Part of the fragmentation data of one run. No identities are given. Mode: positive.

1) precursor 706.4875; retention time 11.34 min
(389.2531, 5.7) (409.2702, 7.5) (438.2898, 8.7) (447.2936, 7.8) (467.3110, 8.4) (496.3321, 7.3) (505.3366, 6.8) (621.4200, 6.4) (679.4612, 7.5) (706.4873, 100.0)

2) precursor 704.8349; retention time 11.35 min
(389.2530, 76.8) (409.2690, 64.2) (438.2905, 84.8) (447.2947, 100.0) (467.3113, 73.5) (496.3333, 73.1) (505.3363, 78.4) (563.3788, 74.1) (621.4188, 69.5) (679.4608, 99.2)

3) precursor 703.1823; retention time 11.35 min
(380.2479, 63.8) (389.2531, 66.4) (409.2700, 76.7) (438.2907, 100.0) (447.2943, 91.5) (467.3108, 86.3) (496.3318, 69.3) (505.3375, 73.1) (621.4189, 63.8) (679.4612, 78.9)

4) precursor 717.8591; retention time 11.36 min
(117.0954, 90.9) (409.2696, 86.4) (431.2812, 76.9) (433.2796, 83.6) (438.2899, 100.0) (447.2954, 95.8) (460.3035, 82.1) (467.3119, 87.7) (489.3224, 81.4) (518.3466, 76.4)

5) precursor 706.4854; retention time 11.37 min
(389.2510, 6.4) (409.2677, 7.2) (438.2893, 7.9) (447.2928, 7.6) (467.3096, 7.8) (496.3293, 7.2) (505.3329, 6.1) (621.4174, 6.1) (679.4597, 6.4) (706.4846, 100.0)

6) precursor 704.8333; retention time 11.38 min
(389.2510, 70.8) (409.2672, 73.0) (438.2876, 76.9) (447.2934, 100.0) (467.3097, 67.1) (496.3308, 70.8) (505.3347, 77.6) (563.3757, 71.8) (621.4177, 71.4) (679.4594, 87.7)

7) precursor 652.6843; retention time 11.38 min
(429.2815, 3.3) (446.2870, 3.9) (460.2996, 4.1) (468.3033, 3.3) (496.3330, 5.2) (518.3442, 3.6) (525.3558, 3.6) (562.3727, 3.2) (577.3823, 3.7) (652.6845, 100.0)

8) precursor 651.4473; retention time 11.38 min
(117.0944, 63.0) (417.2731, 50.4) (496.3312, 100.0) (497.3197, 52.4) (505.3285, 51.6) (511.3326, 51.8) (518.3369, 51.8) (648.4360, 98.3) (649.4255, 66.1) (651.4459, 84.9)

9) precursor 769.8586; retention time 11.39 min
(117.0947, 4.6) (175.1369, 4.6) (446.2843, 4.4) (447.2922, 4.4) (467.3089, 3.8) (475.3061, 4.0) (720.8282, 4.7) (721.1627, 4.8) (721.4952, 3.8) (769.8583, 100.0)

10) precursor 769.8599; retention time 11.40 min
(99.0852, 4.2) (117.0960, 4.4) (417.2670, 4.4) (438.2893, 4.5) (446.2858, 5.0) (447.2940, 5.1) (475.3066, 5.9) (720.8274, 4.7) (721.1618, 4.8) (769.8609, 100.0)

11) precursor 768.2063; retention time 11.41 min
(117.0957, 100.0) (175.1374, 83.2) (417.2676, 63.9) (446.2854, 63.0) (475.3056, 85.1) (504.3291, 67.9) (505.3366, 62.2) (720.8296, 82.4) (721.1641, 72.2) (753.4968, 55.0)

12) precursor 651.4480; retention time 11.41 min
(115.0812, 37.7) (402.2634, 42.3) (409.2717, 45.9) (438.2930, 38.2) (467.3132, 51.0) (496.3317, 60.8) (498.3116, 38.2) (518.3478, 37.4) (648.4462, 100.0) (649.4103, 39.6)

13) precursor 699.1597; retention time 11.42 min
(117.0960, 84.8) (175.1364, 74.3) (409.2683, 80.1) (438.2897, 71.6) (447.2926, 100.0) (467.3115, 67.8) (505.3369, 86.0) (563.3770, 80.0) (621.4182, 82.3) (679.4611, 72.4)

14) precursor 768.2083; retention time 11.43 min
(117.0953, 100.0) (175.1372, 90.3) (389.2507, 79.7) (409.2695, 70.0) (417.2676, 69.4) (438.2904, 68.3) (446.2855, 76.5) (447.2939, 80.7) (505.3378, 69.3) (533.3494, 67.7)

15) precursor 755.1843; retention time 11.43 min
(395.2556, 4.2) (424.2755, 5.7) (447.2909, 4.3) (453.2942, 4.9) (511.3361, 4.3) (679.4582, 4.2) (706.1499, 8.8) (706.4846, 8.5) (706.8162, 4.6) (755.1841, 100.0)

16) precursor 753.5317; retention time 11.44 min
(117.0951, 56.8) (419.2589, 48.0) (424.2727, 55.5) (453.2925, 48.8) (467.3118, 47.1) (482.3164, 47.4) (706.1490, 89.1) (706.4861, 100.0) (706.8207, 76.9) (750.5042, 63.2)

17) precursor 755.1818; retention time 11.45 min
(117.0953, 6.1) (409.2654, 4.5) (453.2912, 6.0) (496.3277, 4.5) (511.3338, 4.9) (540.3557, 4.5) (706.1458, 7.6) (706.4794, 8.1) (706.8204, 6.4) (755.1811, 100.0)

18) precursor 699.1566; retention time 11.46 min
(117.0947, 85.3) (389.2506, 78.3) (409.2678, 68.4) (438.2875, 77.1) (447.2915, 100.0) (467.3096, 70.7) (505.3320, 87.9) (563.3762, 77.5) (621.4164, 73.8) (679.4587, 77.0)

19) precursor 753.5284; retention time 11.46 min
(117.0956, 66.1) (175.1361, 57.6) (389.2504, 51.8) (438.2895, 67.8) (453.2934, 46.4) (679.4638, 46.0) (706.1500, 85.4) (706.4810, 100.0) (706.8170, 56.6) (750.5096, 50.4)

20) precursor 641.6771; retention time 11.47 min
(389.2496, 5.3) (395.2516, 5.4) (402.2612, 5.0) (453.2879, 5.6) (467.8054, 5.6) (496.3310, 8.4) (511.3310, 4.2) (518.3506, 4.4) (563.3616, 4.1) (641.6767, 100.0)

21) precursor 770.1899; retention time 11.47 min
(117.0951, 5.4) (417.2644, 5.4) (446.2873, 6.6) (447.2906, 5.5) (505.3337, 5.3) (562.3655, 5.7) (563.3731, 5.9) (679.4603, 5.5) (737.4955, 5.7) (770.1909, 100.0)

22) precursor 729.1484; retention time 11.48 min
(706.1499, 90.9) (706.4841, 100.0) (706.8176, 68.1) (707.1519, 34.0) (707.4891, 15.6) (725.4970, 37.6) (725.8304, 57.1) (726.1656, 41.8) (726.4986, 19.3) (726.8306, 8.2)

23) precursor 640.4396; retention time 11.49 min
(81.0360, 55.6) (144.0815, 61.0) (431.2768, 57.5) (438.2874, 100.0) (447.2884, 56.4) (496.3317, 60.2) (512.3326, 64.5) (534.3438, 64.9) (554.3721, 62.1) (563.3723, 59.5)

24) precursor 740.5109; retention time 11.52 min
(117.0949, 7.0) (175.1362, 6.5) (409.2700, 7.5) (431.2838, 6.7) (447.2939, 7.9) (460.3040, 6.7) (489.3231, 8.9) (721.1650, 8.4) (737.5046, 7.2) (740.5111, 100.0)

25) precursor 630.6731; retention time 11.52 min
(90.9832, 3.8) (158.9686, 8.1) (226.9553, 7.4) (381.2454, 4.4) (409.2739, 5.4) (438.2925, 7.0) (467.3040, 4.1) (496.3301, 3.4) (547.3624, 3.9) (630.6745, 100.0)

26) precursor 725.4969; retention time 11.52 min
(409.2714, 11.2) (438.2903, 11.5) (447.2949, 10.5) (706.1524, 72.1) (706.4865, 67.9) (706.8227, 43.3) (707.1539, 20.1) (721.8305, 18.8) (722.1686, 13.7) (725.4982, 100.0)

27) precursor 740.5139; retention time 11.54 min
(402.2607, 5.3) (409.2714, 4.6) (431.2846, 4.7) (438.2929, 6.2) (447.2959, 4.9) (467.3120, 4.7) (496.3326, 4.6) (679.4660, 4.2) (737.4989, 6.7) (740.5126, 100.0)

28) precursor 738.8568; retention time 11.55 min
(117.0948, 71.5) (389.2554, 70.6) (409.2723, 83.4) (431.2829, 87.5) (447.2971, 81.5) (460.3030, 71.9) (489.3246, 100.0) (505.3397, 89.6) (679.4617, 78.5) (735.5019, 79.9)

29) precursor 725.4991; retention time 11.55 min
(438.2921, 9.7) (467.3135, 11.4) (496.3329, 8.5) (525.3549, 9.0) (706.1539, 30.2) (706.4886, 35.0) (706.8229, 21.6) (707.1634, 8.6) (721.8333, 8.7) (725.5007, 100.0)

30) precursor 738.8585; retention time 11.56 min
(117.0953, 79.8) (175.1357, 77.3) (409.2697, 82.9) (431.2822, 100.0) (433.2790, 80.0) (447.2944, 79.9) (460.3027, 86.8) (467.3131, 93.8) (665.4473, 83.5) (736.4952, 84.2)

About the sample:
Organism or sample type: Mus musculus
MS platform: impact
Run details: treatment: Trypanosoma cruzi infection (CL+Luc); method: LC-MS C18 positive ESI, maXis Impact; extract: 50% methanol; health: Chagas disease (infected); material: feces; infection phase: post; time: day 21 post-infection; latitude and longitude as deposited: 32.84 N, 117.26 W
Tags: Chagas, fecal, Trypanosoma cruzi
